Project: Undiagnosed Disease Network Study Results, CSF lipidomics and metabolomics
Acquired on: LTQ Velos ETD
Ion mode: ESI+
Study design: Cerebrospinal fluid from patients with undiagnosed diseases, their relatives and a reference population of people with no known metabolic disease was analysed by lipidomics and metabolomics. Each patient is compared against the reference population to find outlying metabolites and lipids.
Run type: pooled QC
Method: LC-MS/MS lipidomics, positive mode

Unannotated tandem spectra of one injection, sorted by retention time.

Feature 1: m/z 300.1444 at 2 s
++++ (above 60% of base peak): m/z 282.2212	283.2704
+++ (25-60%): m/z 242.1273
++ (5-25%): m/z 106.1261	123.1270	137.1811	155.8674	168.1420	208.1065	215.0880	232.1849	240.9851	258.1815	264.3171	265.2430	270.2597	271.2350	272.7441	281.1962
+ (below 5%): m/z 183.8636	188.1048	254.1812

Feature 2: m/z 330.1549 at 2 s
++++ (above 60% of base peak): m/z 186.0713
+++ (25-60%): m/z 258.1383
++ (5-25%): m/z 145.1313	237.2604	238.2776	294.1223	311.1374	312.3153	313.2881
+ (below 5%): m/z 73.0904	107.0606	161.0174	166.1934	181.1621	186.9186	193.0393	197.2462	206.2000	213.0776	240.1456	243.2805	252.1665	256.0479	267.2128	270.1865	272.3203	287.1075	291.9457

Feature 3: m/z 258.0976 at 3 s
++++ (above 60% of base peak): m/z 240.1476	241.0907
++ (5-25%): m/z 96.0194	112.9439	173.0766	186.1115	199.0136	201.1898	211.8773	214.0877	217.0594
+ (below 5%): m/z 104.1142	106.1257	147.0385	149.9488	155.0897	168.9844	183.8666	198.1247	200.0237	215.1929	220.1191

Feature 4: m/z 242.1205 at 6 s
++++ (above 60% of base peak): m/z 182.1777	224.2261	225.2156
+++ (25-60%): m/z 183.1214	206.2309
++ (5-25%): m/z 106.1269	124.8869	155.1071	156.9084	165.1999	168.0180	180.1534	198.2181	200.1114	200.7905	210.1739
+ (below 5%): m/z 80.8868

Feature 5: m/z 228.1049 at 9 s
++++ (above 60% of base peak): m/z 193.1680	210.0623	211.1913
+++ (25-60%): m/z 168.1668	175.1084
++ (5-25%): m/z 109.1363	126.9805	132.9068	165.0352	169.1758	186.9281	211.8529
+ (below 5%): m/z 96.0830	174.2163	199.9660	209.0058

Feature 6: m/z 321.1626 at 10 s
++++ (above 60% of base peak): m/z 303.1886
+++ (25-60%): m/z 136.1281	186.0867	195.1662	262.8607
++ (5-25%): m/z 111.1367	128.1083	133.0609	137.0401	192.9984	203.0428	209.0894	215.1806	218.2529	231.2780	235.2411	253.9467	256.9984	259.2993	260.8587	277.3159	283.0332	284.3129	285.3108	286.1643	293.2866	297.9402	304.1183

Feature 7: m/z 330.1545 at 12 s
++++ (above 60% of base peak): m/z 186.0825
+++ (25-60%): m/z 145.1060	258.0777
++ (5-25%): m/z 268.1744	269.1111	270.2375	294.0662	295.2197	311.1893	312.2668	313.1944
+ (below 5%): m/z 73.0452	138.0376	157.0746	186.8868	205.0500	207.2396	237.2010	238.2623	253.0371	254.0110	270.8532	272.1094	273.0852	286.3522	287.9857	296.0895	300.1464

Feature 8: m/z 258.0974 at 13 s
++++ (above 60% of base peak): m/z 241.1606
+++ (25-60%): m/z 199.8388	201.1941	216.1943	240.2793
++ (5-25%): m/z 80.8874	83.1042	104.0458	109.0563	110.1106	123.1321	138.1204	168.0900	170.1061	183.0963	186.2274	187.1866	195.9207	199.0470	211.1273	223.1852	238.9643
+ (below 5%): m/z 58.0286	121.9675	142.1282	155.1927	162.0692	226.2250

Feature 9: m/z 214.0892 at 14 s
++++ (above 60% of base peak): m/z 157.0447	197.1740
+++ (25-60%): m/z 168.0898	178.0440	196.1262
++ (5-25%): m/z 57.9312	124.1074	127.0552	132.0929	154.1094	155.1667	158.0742	170.1966	194.9920
+ (below 5%): m/z 138.1232

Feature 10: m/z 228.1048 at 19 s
++++ (above 60% of base peak): m/z 210.2031	211.1843
+++ (25-60%): m/z 187.2135
++ (5-25%): m/z 72.0743	130.1411	151.1602	155.1924	163.1793	168.1161	169.1573	182.0736	191.1262	192.2323	193.1943
+ (below 5%): m/z 94.9781	139.1136	186.1388	213.1508

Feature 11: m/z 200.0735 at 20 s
++++ (above 60% of base peak): m/z 182.1823
++ (5-25%): m/z 140.0172	141.1617	154.1063	159.0130	171.1056
+ (below 5%): m/z 81.0225	121.0816	159.8609	167.1905	184.9233

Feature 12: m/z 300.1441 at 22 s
++++ (above 60% of base peak): m/z 283.0869
+++ (25-60%): m/z 282.1057
++ (5-25%): m/z 83.0900	99.0959	105.9871	127.1675	156.8891	170.0972	173.2029	184.0259	186.1217	194.1399	199.1823	225.1555	226.1431	240.0087	242.2603	243.1843	255.9450	258.9453	265.2837
+ (below 5%): m/z 108.1421	155.1816	168.1121	198.1606	255.2934	268.3365

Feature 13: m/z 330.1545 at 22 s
++++ (above 60% of base peak): m/z 186.1789
++ (5-25%): m/z 145.1254	207.1505	255.2217	256.1709	258.1186	271.1764	288.2303	293.9463	311.2042	312.1917	313.1768
+ (below 5%): m/z 144.1843	201.0800	215.1820	230.1660	243.2850	245.1318	258.9545	259.9655	262.1311	267.3285	269.9650	272.2866	272.9858	282.0780	295.2376	302.2307

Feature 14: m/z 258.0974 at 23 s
++++ (above 60% of base peak): m/z 216.8268	240.1029
+++ (25-60%): m/z 197.9388	198.8853	215.2457
++ (5-25%): m/z 105.0629	113.1132	132.0449	136.1176	157.2004	159.0770	168.1249	177.8886	183.1077	200.9249	222.8792	227.9911	241.0345

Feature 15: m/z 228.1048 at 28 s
++++ (above 60% of base peak): m/z 210.1632	211.2017
++ (5-25%): m/z 82.1029	95.0946	109.1505	112.0926	115.0830	125.1230	142.8683	165.0099	168.1829	169.1963	175.1987	181.2340	212.0208
+ (below 5%): m/z 93.0145	187.1668	198.2077

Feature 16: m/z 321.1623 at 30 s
++++ (above 60% of base peak): m/z 303.1869
+++ (25-60%): m/z 136.1042	284.9849
++ (5-25%): m/z 109.0874	133.1785	151.1848	177.0537	191.1219	195.0767	203.1359	209.1998	251.2971	258.1195	261.0423	262.2928	262.9662	275.1670	277.0359	279.1362	280.8040	293.2300	304.1171
+ (below 5%): m/z 167.0185	170.9917	189.0732	190.0687	224.1149	245.1475

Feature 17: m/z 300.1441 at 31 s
++++ (above 60% of base peak): m/z 283.1901
+++ (25-60%): m/z 282.0708
++ (5-25%): m/z 113.9937	152.1731	168.1102	182.9951	210.2623	215.0417	225.9767	239.0310	240.0555	250.7611	255.2427	272.3355
+ (below 5%): m/z 66.9696	104.1039	169.0931	174.1578	195.1467	198.2262	211.2477	254.1685	257.0595	258.2366

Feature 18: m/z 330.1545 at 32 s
++++ (above 60% of base peak): m/z 186.1638
+++ (25-60%): m/z 145.1284	258.1918
++ (5-25%): m/z 187.1762	200.1767	207.2284	215.1563	237.1926	238.1321	266.9411	270.2621	289.0173	294.1822	311.2210	312.1508	313.2643
+ (below 5%): m/z 197.1446	211.1443	213.0930	216.2601	220.2420	254.0191	255.3069	256.2714	269.1998	271.8140	284.9431	295.2412

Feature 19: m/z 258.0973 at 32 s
++++ (above 60% of base peak): m/z 240.0533	241.1295
+++ (25-60%): m/z 171.1232	222.1190
++ (5-25%): m/z 109.0659	119.0740	143.1478	151.1190	156.8275	172.9585	176.1778	178.1689	187.1371	190.0861	198.1363	214.1040	216.1648	222.7758	228.0265	236.8026
+ (below 5%): m/z 57.8966	139.1623

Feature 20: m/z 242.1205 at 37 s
++++ (above 60% of base peak): m/z 182.1833	224.2424
+++ (25-60%): m/z 200.1714	225.0902
++ (5-25%): m/z 69.9604	142.9765	150.1824	156.8823	158.0766	163.9777	165.1947	168.1751	183.1311	184.0258	185.0765	194.8291	196.1535	198.0059	207.0546
+ (below 5%): m/z 156.1970

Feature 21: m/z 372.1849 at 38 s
++++ (above 60% of base peak): m/z 185.9667	354.2882	355.2126
+++ (25-60%): m/z 335.8745
++ (5-25%): m/z 121.0131	133.1474	134.1007	147.0405	187.1694	242.2484	247.9992	260.2531	282.9854	286.9942	300.0463	303.8980	309.2578	309.8812	313.7961	315.2431	328.1615	330.1053	330.9643	333.9261	337.0556	356.1076	362.7124	364.1388

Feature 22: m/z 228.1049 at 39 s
++++ (above 60% of base peak): m/z 210.1595	211.1021
+++ (25-60%): m/z 167.9984	193.1718
++ (5-25%): m/z 112.0354	155.1753	182.1994	187.1448	219.2114
+ (below 5%): m/z 126.0454	147.0567	198.2371

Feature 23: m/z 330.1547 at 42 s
++++ (above 60% of base peak): m/z 330.1523
+++ (25-60%): m/z 186.1172
++ (5-25%): m/z 145.1564	258.1098	312.2491
+ (below 5%): m/z 130.0768	146.0823	197.1202	207.2135	213.2661	215.1671	217.2686	229.2759	237.1877	244.9731	248.0678	253.9238	255.3060	268.3039	271.2662	272.1888	289.2639	293.9998	301.1822	310.0247	311.3321	313.2134	314.1454

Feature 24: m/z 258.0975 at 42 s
++++ (above 60% of base peak): m/z 240.0483	241.0897
+++ (25-60%): m/z 165.0975	197.8728	223.1935
++ (5-25%): m/z 98.0593	106.1327	130.0623	155.1119	158.9790	168.0697	178.2246	180.1436	183.0528	186.1482	196.9600	200.1497	201.2004	214.0768	238.9396
+ (below 5%): m/z 101.0265	184.1729	213.0686

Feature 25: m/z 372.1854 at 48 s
++++ (above 60% of base peak): m/z 372.1910
++ (5-25%): m/z 186.1252	337.0779	354.2573	355.2313
+ (below 5%): m/z 130.0858	159.1736	187.1669	199.0933	209.2607	229.1802	259.2520	260.0981	271.1505	287.0866	299.9765	309.0182	311.6970	312.3892	313.3201	315.2007	327.1329	329.9605	333.9323	336.0028	353.2372	356.0251	356.7506

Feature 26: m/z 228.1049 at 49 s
++++ (above 60% of base peak): m/z 193.1347	210.1693	211.1873
++ (5-25%): m/z 85.1185	124.0022	127.0363	140.1728	153.0244	156.1361	165.0847	168.1917	170.0467	175.2225	186.9599	192.0825	200.1856	209.2292
+ (below 5%): m/z 109.1117	129.0446	144.0322	155.2046	171.2020	194.0519	201.2315

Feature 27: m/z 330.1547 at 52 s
++++ (above 60% of base peak): m/z 186.0790
+++ (25-60%): m/z 145.1229
++ (5-25%): m/z 73.0497	207.1253	255.1273	258.0876	270.1590	288.8768	293.9235	312.1656	313.2772
+ (below 5%): m/z 98.1104	115.1071	139.0524	146.1560	219.2305	220.2439	238.2939	243.2563	244.9850	256.2603	259.1765	261.9177	267.2121	273.1096	285.2701	292.2637	295.2470

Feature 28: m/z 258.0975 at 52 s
++++ (above 60% of base peak): m/z 183.1568	186.0926	240.0414	241.1035
+++ (25-60%): m/z 199.1652	239.1570
++ (5-25%): m/z 121.1555	147.0585	159.0721	161.0714	188.1916	195.8280	198.2463	200.0524	201.1126	214.0931	216.9313	220.1172	230.1466	245.2405
+ (below 5%): m/z 91.0530	99.0903

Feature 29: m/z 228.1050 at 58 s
++++ (above 60% of base peak): m/z 193.2027	210.1198	211.1048
++ (5-25%): m/z 123.1183	169.1112	175.1609	183.0015	212.1994	223.0123
+ (below 5%): m/z 99.9886	102.0300	136.1423	166.1254	170.1672	195.9844	200.9910

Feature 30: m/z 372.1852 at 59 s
++++ (above 60% of base peak): m/z 186.0027	355.2264
+++ (25-60%): m/z 354.1453
++ (5-25%): m/z 97.0883	103.1254	106.1283	159.0873	178.1522	187.1728	242.9100	259.2071	260.1982	269.8666	283.2343	287.0382	300.2726	311.9767	314.1184	314.9162	327.9437	330.2734	331.1961	335.3789	336.1907	337.0455	353.1904	356.1501	363.7635
